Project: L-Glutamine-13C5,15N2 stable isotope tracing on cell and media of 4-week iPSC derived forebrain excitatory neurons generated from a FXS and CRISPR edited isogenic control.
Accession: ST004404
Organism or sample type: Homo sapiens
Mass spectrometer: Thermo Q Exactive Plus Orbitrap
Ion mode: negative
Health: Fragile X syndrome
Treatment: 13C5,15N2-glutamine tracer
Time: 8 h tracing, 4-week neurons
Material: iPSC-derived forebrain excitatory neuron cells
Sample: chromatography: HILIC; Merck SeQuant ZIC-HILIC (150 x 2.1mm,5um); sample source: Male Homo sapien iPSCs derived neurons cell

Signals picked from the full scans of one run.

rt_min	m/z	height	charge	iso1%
7.30	108.019	1.4e6	-	-
7.32	239.003	2.8e6	1	1
7.32	311.045	1.4e6	1	10
7.32	316.981	1.0e6	1	9
7.35	326.092	9.4e6	1	11
7.37	208.934	4.0e6	-	-
7.37	92.927	1.8e6	-	-
7.37	210.931	1.7e6	-	-
7.40	106.040	2.2e7	-	-
7.40	190.071	5.5e6	1	7
7.40	118.050	4.3e6	1	5
7.40	136.050	2.7e6	-	-
7.40	121.051	2.3e6	1	5
7.40	130.888	1.6e6	-	-
7.40	286.912	1.5e6	-	-
7.40	93.008	1.4e6	-	-
7.40	98.023	1.4e6	-	-
7.40	94.924	1.3e6	-	-
7.40	232.924	1.3e6	-	-
7.40	128.891	1.3e6	-	-
7.40	285.046	1.1e6	1	8
7.42	280.104	2.8e7	1	11
7.42	217.048	8.2e6	1	7
7.42	96.968	4.7e6	-	-
7.42	98.966	1.8e6	-	-
7.42	128.034	1.2e6	-	-
7.44	129.018	1.8e7	1	6
7.44	318.096	4.7e6	1	11
7.44	85.028	1.7e6	-	-
7.44	181.071	1.6e6	-	-
7.44	142.050	1.3e6	-	-
7.47	191.019	6.3e6	1	6
7.47	160.841	1.4e6	-	-
7.47	162.838	1.3e6	-	-
7.49	197.807	1.4e6	-	-
7.51	91.029	2.1e6	-	-
7.52	379.069	1.4e6	-	-
7.56	89.023	8.6e6	-	-
7.56	160.061	4.6e6	1	7
7.57	468.153	1.7e6	1	16
7.59	71.012	5.3e6	-	-
7.63	215.032	1.0e8	1	7
7.63	143.034	3.9e6	-	-
7.63	83.024	3.1e6	-	-
7.66	71.012	1.2e7	-	-
7.66	85.028	4.7e6	-	-
7.68	119.053	1.5e6	-	-
7.68	75.007	1.4e6	-	-
7.70	89.023	1.8e7	-	-
7.70	355.118	1.0e7	1	13
7.70	87.007	3.1e6	-	-
7.73	143.034	5.2e6	-	-
7.73	74.023	3.1e6	-	-
7.73	114.055	1.4e6	-	-
7.75	118.050	6.3e7	1	5
7.75	298.114	2.5e7	1	11
7.75	193.065	2.2e7	1	7
7.75	373.129	1.3e6	1	16
7.77	165.040	3.3e7	1	6
7.77	89.023	1.9e7	-	-
7.77	211.075	2.3e6	1	7
7.78	352.094	1.1e6	-	-
7.80	353.090	4.7e6	1	11
7.82	101.023	1.1e7	-	-
7.84	71.012	1.5e7	-	-
7.84	85.028	5.3e6	-	-
7.84	130.086	5.1e6	-	-
7.84	118.040	1.1e6	-	-
7.85	224.093	1.2e7	-	-
7.87	282.065	1.8e6	-	-
7.89	295.043	2.0e6	1	11
7.92	75.007	2.2e6	-	-
7.92	88.039	1.6e6	-	-
7.92	134.061	1.1e6	-	-
7.94	367.105	7.0e7	1	13
7.94	154.061	5.5e7	1	7
7.94	89.023	3.0e7	1	3
7.94	366.109	1.7e7	-	-
7.94	101.023	1.7e7	-	-
7.94	237.091	3.7e6	-	-
7.94	220.101	3.6e6	-	-
7.94	546.173	2.3e6	-	-
7.94	125.023	2.0e6	-	-
7.94	93.045	1.0e6	-	-
7.94	547.169	9.4e6	-	-
7.96	85.028	8.3e6	-	-
7.96	131.034	4.2e6	1	4
7.96	149.044	2.3e6	-	-
7.96	83.024	1.9e6	-	-
7.96	334.126	1.8e6	1	16
7.99	314.126	1.2e8	1	7
7.99	113.023	4.4e7	1	6
7.99	179.055	3.6e7	1	7
7.99	161.045	2.9e7	1	6
7.99	71.012	2.5e7	1	4
7.99	119.034	7.8e6	1	5
7.99	143.034	7.4e6	1	7
7.99	359.120	5.7e6	1	14
7.99	87.007	5.4e6	1	4
7.99	181.084	3.5e6	1	6
7.99	313.123	2.6e6	-	-
7.99	95.013	2.6e6	-	-
7.99	83.012	2.2e6	-	-
7.99	548.173	2.1e6	-	-
7.99	72.992	1.7e6	-	-
7.99	99.007	1.4e6	-	-
7.99	225.061	1.4e6	-	-
7.99	97.028	1.3e6	-	-
7.99	118.040	1.0e6	-	-
7.99	281.027	5.3e6	-	-
7.99	269.133	2.4e6	1	6
7.99	313.129	1.6e6	-	-
7.99	307.115	1.1e6	1	14
8.01	194.083	2.1e7	1	2
8.01	125.023	2.4e6	-	-
8.01	75.007	2.2e6	-	-
8.01	316.115	2.1e6	1	16
8.01	73.028	1.3e6	-	-
8.03	346.056	9.4e6	1	10
8.06	195.050	2.0e7	1	7
8.06	94.979	9.1e6	-	-
8.06	502.175	4.7e6	-	-
8.06	90.008	1.7e6	-	-
8.06	501.179	1.4e6	-	-
8.08	106.040	2.0e7	1	5
8.08	109.039	5.0e6	-	-
8.08	83.024	4.3e6	-	-
8.08	145.051	4.0e6	1	8
8.08	132.056	3.9e6	-	-
8.08	91.029	2.7e6	-	-
8.08	148.051	2.4e6	-	-
8.08	122.035	2.4e6	-	-
8.08	130.040	2.0e6	-	-
8.08	134.035	2.0e6	-	-
8.08	118.040	1.9e6	-	-
8.08	121.051	1.9e6	-	-
8.08	136.051	1.9e6	-	-
8.08	120.056	1.9e6	-	-
8.08	152.065	1.9e6	-	-
8.08	92.024	1.8e6	-	-
8.08	157.051	1.8e6	-	-
8.08	133.051	1.8e6	-	-
8.08	163.062	1.6e6	-	-
8.08	171.067	1.6e6	-	-
8.08	82.028	1.5e6	-	-
8.08	105.045	1.5e6	-	-
8.08	159.067	1.5e6	-	-
8.08	175.062	1.3e6	-	-
8.08	186.078	1.3e6	-	-
8.08	76.969	1.2e6	-	-
8.08	124.050	1.2e6	-	-
8.08	107.024	1.2e6	-	-
8.08	147.067	1.2e6	-	-
8.08	108.019	1.1e6	-	-
8.08	150.066	1.1e6	-	-
8.08	93.008	1.1e6	-	-
8.08	332.136	2.8e7	1	7
8.10	145.061	3.0e6	1	14
8.11	383.100	3.1e6	1	15
8.13	107.035	7.6e6	-	-
8.13	151.075	6.6e6	-	-
8.13	154.076	2.0e6	-	-
8.13	107.078	1.5e6	-	-
8.15	152.072	3.1e8	-	-
8.15	151.069	8.4e6	-	-
8.15	146.058	1.6e6	1	17
8.17	134.061	2.1e7	-	-
8.17	87.039	1.1e6	-	-
8.20	134.048	3.0e7	-	-
8.20	83.024	3.4e6	-	-
8.20	91.029	2.4e6	-	-
8.20	152.066	1.7e6	-	-
8.20	454.138	1.2e6	-	-
8.20	327.135	4.3e6	-	-
8.22	130.086	4.7e6	-	-
8.22	146.045	3.2e6	-	-
8.22	266.088	1.2e7	1	10
8.27	494.190	4.2e6	1	14
8.29	130.086	4.9e6	-	-
8.29	193.035	1.7e6	-	-
8.29	341.109	1.1e6	1	15
8.34	136.051	1.1e6	-	-
8.36	91.029	1.7e6	-	-
8.36	131.035	1.5e6	1	5
8.41	265.083	1.9e6	-	-
8.46	104.034	6.7e6	-	-
8.51	74.023	4.5e6	-	-
8.53	284.099	2.7e6	-	-
8.58	94.979	7.8e6	-	-
8.58	151.062	1.3e6	-	-
8.58	231.060	1.5e6	1	11
8.65	174.040	8.5e6	1	7
8.67	130.086	5.1e6	-	-
8.79	107.035	5.1e6	-	-
8.79	91.029	1.9e6	-	-
8.99	94.979	6.8e6	-	-
9.15	106.040	9.5e6	-	-
9.15	112.039	2.4e6	1	6
9.28	239.017	3.2e6	1	6
9.30	91.029	1.8e6	-	-
9.32	131.035	1.8e6	1	8
9.38	307.151	5.8e6	1	13
9.44	91.029	1.8e6	-	-
9.49	193.035	2.6e6	1	7
9.56	106.040	1.2e7	-	-
9.56	179.055	7.7e6	1	6
9.56	91.029	2.4e6	-	-
9.56	136.051	1.6e6	-	-
9.64	94.979	6.3e6	-	-
9.78	281.108	1.1e6	-	-
9.90	335.158	6.3e6	1	12
9.92	469.204	3.4e6	1	20
9.97	187.108	1.9e6	1	10
9.99	307.151	9.5e6	1	13
10.04	106.040	1.0e7	-	-
10.04	145.097	1.7e6	1	7
10.21	199.969	2.1e6	1	3
10.26	106.040	9.0e6	-	-
10.26	440.133	1.4e6	1	22
10.38	94.979	5.9e6	-	-
10.40	136.051	1.4e6	-	-
10.43	172.957	1.9e6	-	-
10.52	88.987	3.5e6	-	-
10.52	313.004	2.1e6	1	7
10.57	88.987	7.7e6	1	2
10.62	288.950	1.4e6	-	-
10.67	96.959	5.6e6	-	-
10.69	165.040	2.4e6	1	5
10.69	209.030	1.2e6	1	7
10.72	106.040	1.1e7	-	-
10.77	196.923	1.2e6	-	-
10.79	96.959	4.9e7	1	0
10.79	194.927	1.3e7	-	-
10.79	216.909	2.3e6	-	-
10.79	174.937	1.8e6	-	-
10.84	96.959	4.4e7	-	-
10.91	116.070	1.7e6	-	-
11.01	307.151	3.2e6	1	13
11.03	91.029	2.6e6	-	-
11.22	106.040	1.3e7	-	-
11.68	83.024	3.6e6	1	4
11.68	91.029	2.5e6	-	-
11.68	136.051	1.8e6	-	-
11.71	109.039	4.8e6	-	-
11.71	82.028	1.4e6	-	-
11.90	136.051	1.2e6	-	-
12.12	106.040	1.2e7	-	-
12.28	106.040	1.2e7	-	-
12.45	92.024	1.8e6	1	5
12.48	107.035	7.6e6	1	4
12.48	109.039	5.1e6	1	6
12.48	132.056	3.9e6	1	7
12.48	145.051	3.6e6	1	7
12.48	91.029	2.8e6	1	5
12.48	148.051	2.6e6	1	8
12.48	131.035	2.6e6	1	7
12.48	122.035	2.4e6	1	6
12.48	136.051	2.1e6	1	7
12.48	134.035	1.9e6	-	-
12.48	163.062	1.8e6	1	7
12.48	120.056	1.8e6	1	7
12.48	118.040	1.8e6	1	6
12.48	157.051	1.7e6	1	11
12.48	133.051	1.6e6	-	-
12.48	130.040	1.6e6	1	9
12.48	105.045	1.6e6	-	-
12.48	121.051	1.6e6	-	-
12.48	159.067	1.5e6	-	-
12.48	171.067	1.4e6	1	9
12.48	175.062	1.4e6	1	8
12.48	121.040	1.2e6	1	7
12.48	150.066	1.2e6	1	9
12.48	107.024	1.1e6	-	-
12.48	123.055	1.1e6	1	7
12.48	124.050	1.1e6	-	-
12.48	189.077	1.1e6	1	8
12.48	90.008	1.1e6	-	-
12.48	147.067	1.0e6	1	9
12.48	186.078	1.0e6	-	-
12.48	162.066	1.0e6	1	8
12.50	154.061	1.1e6	-	-
12.55	145.097	3.0e7	1	7
12.59	94.979	6.7e6	-	-
12.79	145.051	2.0e6	1	7
12.79	131.035	1.3e6	-	-
12.93	94.979	6.4e6	-	-
13.05	173.104	1.7e7	1	7
13.07	131.081	3.7e6	1	6
13.07	369.198	2.3e6	1	12
13.12	195.086	1.0e6	1	9
13.15	94.979	6.0e6	-	-
13.22	131.035	1.1e6	-	-
13.27	94.979	6.2e6	-	-
13.36	172.957	2.2e6	-	-
13.56	94.979	5.4e6	-	-
13.60	107.035	5.3e6	-	-
13.60	132.056	2.9e6	-	-
13.60	145.051	2.4e6	-	-
13.60	122.035	1.7e6	-	-
13.60	136.050	1.4e6	-	-
13.60	163.062	1.3e6	-	-
13.68	94.979	5.6e6	-	-
13.89	106.040	1.4e7	-	-
13.89	107.035	7.1e6	-	-
13.89	109.039	4.5e6	-	-
13.89	91.029	2.4e6	-	-
13.89	136.051	1.8e6	-	-
13.89	90.008	1.1e6	-	-
13.89	93.008	1.1e6	-	-
14.11	91.029	1.7e6	-	-
14.18	130.086	2.2e6	-	-
14.23	106.040	8.1e6	-	-
14.28	94.979	5.3e6	-	-
14.38	106.040	8.3e6	-	-
14.45	106.040	9.8e6	-	-
14.59	106.040	9.0e6	-	-
14.79	109.040	5.2e6	-	-
14.79	145.051	3.8e6	-	-
14.79	122.035	3.0e6	-	-
14.79	91.029	2.8e6	1	7
14.79	148.051	2.5e6	-	-
14.79	134.035	2.2e6	1	7
14.79	136.051	2.1e6	-	-
14.79	92.024	1.9e6	-	-
14.79	163.062	1.8e6	-	-
14.79	130.040	1.6e6	1	7
14.79	107.024	1.6e6	-	-
14.79	118.040	1.5e6	-	-
14.79	120.056	1.5e6	1	7
14.79	133.051	1.4e6	-	-
14.79	90.008	1.4e6	-	-
14.79	105.045	1.4e6	-	-
14.79	175.062	1.4e6	1	10
14.79	157.051	1.4e6	1	8
14.79	93.008	1.4e6	-	-
14.79	171.067	1.3e6	-	-
14.79	150.066	1.2e6	-	-
14.79	124.050	1.2e6	-	-
14.79	189.078	1.0e6	-	-
14.83	94.979	5.9e6	-	-
15.12	106.040	1.2e7	-	-
15.12	107.035	7.0e6	-	-
15.12	132.056	3.2e6	-	-
15.12	131.035	2.3e6	-	-
15.12	91.029	2.3e6	-	-
15.12	136.051	1.8e6	1	7
15.12	121.051	1.3e6	-	-
15.12	159.067	1.2e6	-	-
15.12	162.066	1.0e6	-	-
15.15	108.019	1.3e6	-	-
15.65	106.040	2.2e7	-	-
15.68	109.039	7.9e6	-	-
15.68	136.051	3.5e6	-	-
16.09	106.040	2.6e7	-	-
16.09	107.035	1.2e7	-	-
16.18	76.987	1.1e6	-	-
16.21	91.029	4.8e6	-	-
16.28	106.040	3.5e7	-	-
16.35	194.905	2.4e6	-	-
